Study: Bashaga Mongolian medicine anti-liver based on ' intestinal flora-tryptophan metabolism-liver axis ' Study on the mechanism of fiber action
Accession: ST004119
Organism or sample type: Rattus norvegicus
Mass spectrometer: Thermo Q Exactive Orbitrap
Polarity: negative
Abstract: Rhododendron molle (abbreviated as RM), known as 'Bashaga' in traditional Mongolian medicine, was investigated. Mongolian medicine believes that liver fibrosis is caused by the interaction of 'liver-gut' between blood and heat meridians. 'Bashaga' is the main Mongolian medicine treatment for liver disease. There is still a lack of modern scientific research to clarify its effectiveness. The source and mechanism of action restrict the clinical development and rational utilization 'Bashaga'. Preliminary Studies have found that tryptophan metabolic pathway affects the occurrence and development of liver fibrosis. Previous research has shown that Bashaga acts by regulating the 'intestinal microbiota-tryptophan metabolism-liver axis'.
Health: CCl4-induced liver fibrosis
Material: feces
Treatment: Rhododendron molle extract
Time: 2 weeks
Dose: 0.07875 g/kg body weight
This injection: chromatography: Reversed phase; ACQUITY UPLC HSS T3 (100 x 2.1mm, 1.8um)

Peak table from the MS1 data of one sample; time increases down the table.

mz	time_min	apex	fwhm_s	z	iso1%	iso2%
365.2307	8.54	8.1e5	9	1	16	-
380.1659	8.54	5.7e5	9	1	26	-
407.3166	8.61	4.2e6	9	1	28	3
136.8905	8.61	9.5e5	33	-	-	-
363.2752	8.64	8.1e5	9	-	-	-
385.2749	8.79	6.8e5	9	-	-	-
377.2697	8.86	1.5e7	9	1	25	3
407.3166	8.86	3.0e6	9	1	28	4
457.3324	8.86	1.8e6	9	1	30	-
117.9274	8.86	9.1e5	57	-	-	-
349.2748	8.86	8.1e5	9	1	21	-
477.1947	8.86	7.1e5	9	-	-	-
399.2528	8.90	7.3e5	13	1	25	-
537.3273	8.94	2.8e6	11	1	29	8
361.2749	8.94	8.4e5	11	1	25	-
471.3479	8.94	7.7e5	9	1	33	-
432.2788	8.97	2.0e6	9	1	23	-
299.0955	8.97	8.8e5	11	-	-	-
279.2329	8.97	7.4e5	13	1	23	-
328.0984	8.97	7.2e5	9	-	-	-
339.2539	8.97	6.0e5	9	-	-	-
563.3433	9.04	1.7e6	9	1	31	-
424.1240	9.08	1.1e6	9	1	24	59
342.2648	9.08	8.8e5	11	1	25	-
399.1840	9.12	3.1e6	9	1	27	-
265.1479	9.12	2.4e6	24	1	13	4
367.2463	9.12	1.1e6	9	1	20	-
117.9274	9.12	1.0e6	15	-	-	-
418.1583	9.12	6.2e5	9	1	29	40
301.2655	9.12	5.8e5	9	-	-	-
475.2155	9.15	1.6e6	7	1	37	-
560.1928	9.15	6.9e5	7	-	-	-
421.2958	9.15	5.9e5	9	-	-	-
441.3010	9.19	1.1e6	9	-	-	-
269.2122	9.22	4.6e6	9	1	16	-
480.3095	9.26	2.8e6	11	1	28	-
100.9323	9.26	9.3e5	45	-	-	-
299.2590	9.29	1.0e8	9	1	20	2
399.1841	9.29	1.5e7	11	1	25	4
367.2464	9.29	3.1e6	9	1	22	-
563.3433	9.29	2.3e6	9	1	30	9
418.1584	9.29	2.2e6	9	1	25	32
382.1817	9.29	1.6e6	11	1	24	-
484.1619	9.29	1.4e6	11	1	30	-
460.1007	9.29	9.9e5	9	1	24	82
424.1239	9.29	9.8e5	11	1	23	59
403.2852	9.29	9.4e5	13	1	24	-
397.1895	9.29	7.7e5	11	1	17	-
435.2338	9.29	7.0e5	11	1	26	-
415.1794	9.29	6.2e5	9	-	-	-
134.8935	9.33	7.8e6	30	-	-	-
117.9274	9.33	1.3e6	19	-	-	-
471.3478	9.37	3.4e6	9	1	31	-
353.2121	9.40	6.8e5	9	-	-	-
543.2783	9.40	6.1e5	6	-	-	-
391.2854	9.44	7.5e6	9	1	26	4
136.8905	9.44	2.5e6	28	-	-	-
135.8936	9.44	9.4e5	66	1	5	-
363.2905	9.47	2.7e6	9	1	24	4
521.3330	9.55	8.0e5	9	1	30	-
397.1686	9.62	5.0e6	8	1	29	-
134.8935	9.62	4.9e6	21	-	-	-
297.2433	9.62	2.1e6	8	1	16	2
136.8905	9.62	1.5e6	11	-	-	-
416.1427	9.62	9.3e5	8	1	30	36
375.2904	9.62	6.8e5	8	1	20	-
568.3617	9.65	3.4e6	11	1	29	6
469.3322	9.65	3.2e6	9	1	34	-
295.2277	9.65	8.0e5	9	1	19	-
426.1716	9.65	7.2e5	11	1	25	-
433.3322	9.69	1.5e6	19	-	-	-
445.3322	9.69	7.8e5	9	1	34	-
477.3432	9.72	3.5e6	11	1	26	4
271.2279	9.76	4.6e6	9	1	17	-
136.8905	9.76	1.4e6	11	-	-	-
455.3168	9.76	6.2e5	9	-	-	-
265.1479	9.79	7.5e6	21	1	12	4
464.3145	9.79	1.0e6	9	1	20	-
521.3330	9.83	1.5e6	9	1	25	-
117.9274	9.83	1.3e6	24	-	-	-
128.0090	9.87	8.2e5	93	-	-	-
435.3478	9.90	3.4e6	11	1	28	5
389.3061	9.94	1.3e6	19	1	25	-
117.9274	9.97	1.3e6	11	-	-	-
405.3008	10.01	1.2e7	9	1	26	4
505.2263	10.01	8.4e5	9	1	35	-
427.2826	10.01	6.3e5	9	1	32	7
312.2545	10.01	6.3e5	11	1	18	-
134.8935	10.05	5.6e6	13	-	-	-
297.2433	10.05	1.9e6	9	1	20	-
136.8905	10.05	1.9e6	15	-	-	-
128.0089	10.05	9.2e5	11	-	-	-
377.3060	10.08	1.7e6	9	1	27	-
547.3488	10.12	1.4e6	9	1	34	6
377.1425	10.19	2.4e6	9	1	23	-
136.8905	10.19	2.2e6	26	-	-	-
439.2853	10.22	8.0e5	9	1	33	-
443.3491	10.22	5.7e5	9	1	25	-
271.2279	10.26	4.8e6	9	1	17	1
117.9274	10.26	2.1e6	15	-	-	-
455.3491	10.26	1.7e6	9	1	27	-
472.3392	10.26	1.3e6	9	1	23	-
285.2435	10.29	2.8e6	9	1	16	-
116.9199	10.29	1.9e6	9	-	-	-
128.0089	10.29	1.4e6	19	-	-	-
132.9223	10.29	6.5e5	13	-	-	-
441.3009	10.37	4.9e6	6	1	31	5
327.1269	10.40	5.0e6	9	1	17	-
100.9323	10.40	3.2e6	41	-	-	-
117.9274	10.40	2.6e6	15	-	-	-
116.9198	10.40	2.5e6	19	-	-	-
132.9223	10.40	8.8e5	13	-	-	-
541.2259	10.40	7.0e5	6	1	37	-
112.9843	10.40	5.9e5	13	-	-	-
216.8532	10.47	1.1e6	45	-	-	-
434.2733	10.47	8.8e5	6	1	28	-
427.1579	10.54	2.2e6	9	1	31	6
297.2434	10.54	9.3e5	9	1	18	-
135.8936	10.58	6.9e5	21	-	-	-
391.3218	10.62	9.7e6	11	1	28	4
491.2471	10.62	1.9e6	9	1	41	-
437.3272	10.62	8.2e5	11	1	29	-
427.2981	10.62	6.5e5	9	-	-	-
339.2327	10.69	2.4e7	6	1	24	3
353.1425	10.69	1.7e6	17	-	-	-
354.3013	10.69	6.6e5	8	1	22	-
403.1580	10.76	3.2e6	13	1	25	-
113.9250	10.76	1.1e6	47	-	-	-
365.2364	10.79	2.4e6	23	1	21	4
341.1423	10.86	8.0e6	8	1	19	2
128.0089	10.86	1.8e6	19	-	-	-
132.9223	10.86	1.4e6	21	-	-	-
426.1202	10.86	6.0e5	6	-	-	-
100.9323	10.90	6.0e6	21	-	-	-
135.8936	10.93	1.6e6	11	1	5	-
429.1734	10.93	1.5e6	6	1	27	-
411.2207	10.93	7.9e5	13	1	33	-
481.2990	10.93	7.0e5	17	1	33	-
379.1580	10.97	3.7e7	8	1	27	3
116.9272	10.97	3.5e7	64	-	-	-
116.9197	10.97	5.4e6	23	1	7	14
117.9273	10.97	4.0e6	38	1	7	-
113.9250	10.97	2.0e6	17	-	-	-
464.1354	10.97	2.0e6	8	1	29	7
377.1636	10.97	1.9e6	8	1	17	-
128.0089	10.97	1.7e6	15	1	5	-
114.9328	10.97	1.6e6	62	-	-	-
117.9178	10.97	1.4e6	8	-	-	-
517.2623	10.97	1.1e6	8	1	35	-
112.9843	10.97	1.0e6	47	-	-	-
134.8934	11.01	1.5e7	25	-	-	-
549.3642	11.01	9.4e5	9	-	-	-
101.9324	11.01	8.3e5	42	-	-	-
429.1945	11.01	7.4e5	9	1	29	-
136.8905	11.04	4.8e6	23	-	-	-
135.8936	11.04	1.6e6	17	-	-	-
431.3163	11.04	1.2e6	6	-	-	-
342.1446	11.04	1.1e6	9	-	-	-
475.3426	11.04	9.6e5	9	-	-	-
575.2678	11.04	6.7e5	9	1	43	-
117.9178	11.08	1.1e6	28	-	-	-
129.9746	11.11	5.9e5	117	-	-	-
113.9250	11.25	1.5e6	17	-	-	-
201.9053	11.25	8.0e5	53	-	-	-
567.4626	11.32	7.2e5	9	1	38	-
312.8360	11.43	1.1e6	49	1	23	-
200.8581	11.47	2.4e6	32	-	-	-
117.9178	11.47	1.0e6	15	-	-	-
368.3167	11.47	7.7e5	9	-	-	-
445.3322	11.54	2.0e6	8	1	25	-
431.1894	11.57	1.4e6	6	-	-	-
545.2575	11.57	7.1e5	8	-	-	-
134.8934	11.61	2.6e7	43	-	-	-
136.8905	11.61	8.3e6	38	-	-	-
135.8936	11.61	2.9e6	21	-	-	-
132.8990	11.61	1.2e6	43	-	-	-
137.8906	11.61	9.2e5	26	1	4	-
355.1580	11.64	6.4e6	13	1	24	3
440.1355	11.64	1.4e6	9	1	20	-
132.8667	11.64	7.7e5	34	-	-	-
100.9322	11.68	7.4e6	51	-	-	-
116.9196	11.68	6.2e6	60	1	8	-
117.9178	11.68	1.5e6	11	-	-	-
101.9324	11.72	1.0e6	53	-	-	-
419.3529	11.75	6.0e6	9	1	27	-
234.8194	11.75	7.5e5	45	-	-	-
142.9278	11.82	5.7e5	89	-	-	-
381.1737	11.86	1.1e7	9	1	25	3
466.1511	11.86	2.0e6	9	1	27	-
379.1793	11.86	5.8e5	9	-	-	-
161.9125	11.89	5.4e6	23	-	-	-
135.9698	11.93	2.7e6	19	-	-	-
113.9250	11.93	2.1e6	51	-	-	-
165.0183	11.93	1.0e6	32	1	9	-
135.8936	11.97	2.2e6	32	1	7	-
309.1740	12.07	1.8e6	17	-	-	-
425.3635	12.14	5.8e5	15	1	25	-
141.9226	12.43	6.2e5	30	-	-	-
135.9698	12.64	6.7e6	30	1	2	4
105.9591	12.64	2.4e6	30	1	1	5
126.9038	12.64	6.6e5	73	-	-	-
113.9249	12.68	1.3e6	15	-	-	-
247.8921	12.75	1.3e6	41	-	-	-
136.8904	12.93	2.3e6	28	-	-	-
